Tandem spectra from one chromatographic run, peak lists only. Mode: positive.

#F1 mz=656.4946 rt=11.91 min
<masses>97.080 103.052 122.073 139.115 166.106 197.080 207.064 225.074 373.235 387.310 477.330 653.577 654.579 656.495</masses>
<heights>1277 1099 1115 1034 1324 1713 2729 10000 1357 1163 1713 1131 1212 2246</heights>

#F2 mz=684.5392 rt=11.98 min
<masses>135.149 197.080 225.076 226.083 244.091 293.306 467.366 497.274 551.330 552.332 608.401 664.453 665.459 682.585</masses>
<heights>4814 4692 9321 7158 4629 5063 5063 6172 5186 8086 10000 9072 4321 5249</heights>

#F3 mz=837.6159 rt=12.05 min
<masses>120.092 184.073 185.075 300.157 328.161 346.161 347.169 364.177 365.176 409.315 476.299 477.299 494.304 834.614</masses>
<heights>1677 7549 2129 2644 2795 10000 3054 9893 5098 1656 1699 1914 1892 1807</heights>

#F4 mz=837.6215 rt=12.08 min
<masses>173.084 184.073 205.118 300.164 318.169 328.152 345.179 346.166 347.172 364.177 365.178 476.303 477.305 648.453</masses>
<heights>1144 5454 970 1530 1595 1875 1091 9429 2008 10000 1941 1462 1263 1277</heights>

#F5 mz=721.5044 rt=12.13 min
<masses>98.942 105.074 133.091 155.012 165.175 170.054 184.074 185.076 214.104 482.532 577.523 578.519 608.393 719.519</masses>
<heights>685 667 759 917 648 704 10000 1398 657 833 935 797 676 1676</heights>

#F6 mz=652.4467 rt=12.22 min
<masses>123.114 207.065 225.074 263.109 264.123 264.268 282.276 337.202 355.211 495.266 496.266 551.327 552.330 607.384</masses>
<heights>2019 3127 8291 2216 6289 10000 3257 2231 3745 5767 2394 6221 2362 3616</heights>

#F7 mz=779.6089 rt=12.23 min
<masses>121.063 175.096 184.072 243.170 320.146 385.269 387.293 389.300 597.489 599.496 721.477 723.502 776.616 777.596</masses>
<heights>1791 1766 10000 1841 3855 3184 2837 3384 3730 2588 2140 2388 2313 2612</heights>

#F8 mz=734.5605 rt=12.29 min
<masses>184.073 185.080 256.135 274.142 292.152 302.137 320.149 321.152 322.157 338.156 339.292 591.568 592.529 593.536</masses>
<heights>10000 1483 1312 4160 1351 3032 9604 1654 1011 1759 1207 1456 1076 1155</heights>

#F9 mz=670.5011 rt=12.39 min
<masses>86.099 98.985 109.100 177.088 247.173 264.267 311.297 497.377 534.837 558.375 559.372 668.409 668.856 670.501</masses>
<heights>856 773 1206 1000 732 1155 938 794 773 3577 897 1310 784 10000</heights>

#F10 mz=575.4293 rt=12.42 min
<masses>82.988 109.075 153.832 206.909 333.179 351.172 463.306 463.397 464.306 475.375 572.588 573.478 573.548 575.427</masses>
<heights>533 399 410 399 551 967 2603 475 955 422 533 1061 399 10000</heights>

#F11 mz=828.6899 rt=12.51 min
<masses>146.984 184.073 227.197 264.269 265.272 282.277 618.619 630.615 631.616 648.626 649.511 649.632 650.641 810.676</masses>
<heights>3101 10000 2260 9600 3440 3181 2920 7559 4961 6479 2500 3760 2561 6079</heights>

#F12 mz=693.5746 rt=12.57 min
<masses>125.003 144.114 184.072 264.270 276.124 311.294 397.367 547.489 550.506 551.500 653.331 654.367 691.473 691.521</masses>
<heights>1047 1013 10000 1080 1827 1960 1030 1063 1594 1478 1561 1047 1445 1578</heights>

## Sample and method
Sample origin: Homo sapiens sputum microbiota
Instrument: maXis
Study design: Co-cultures of cystic fibrosis sputum samples with fermented food samples were grown in the WinCF system. Designs include fermented foods alone, sputum alone, sputum with food, and fermented foods at varying pH.
Run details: material: cystic fibrosis sputum; treatment: sputum alone (no food)
Project: CF Sputum vs. Food
MassIVE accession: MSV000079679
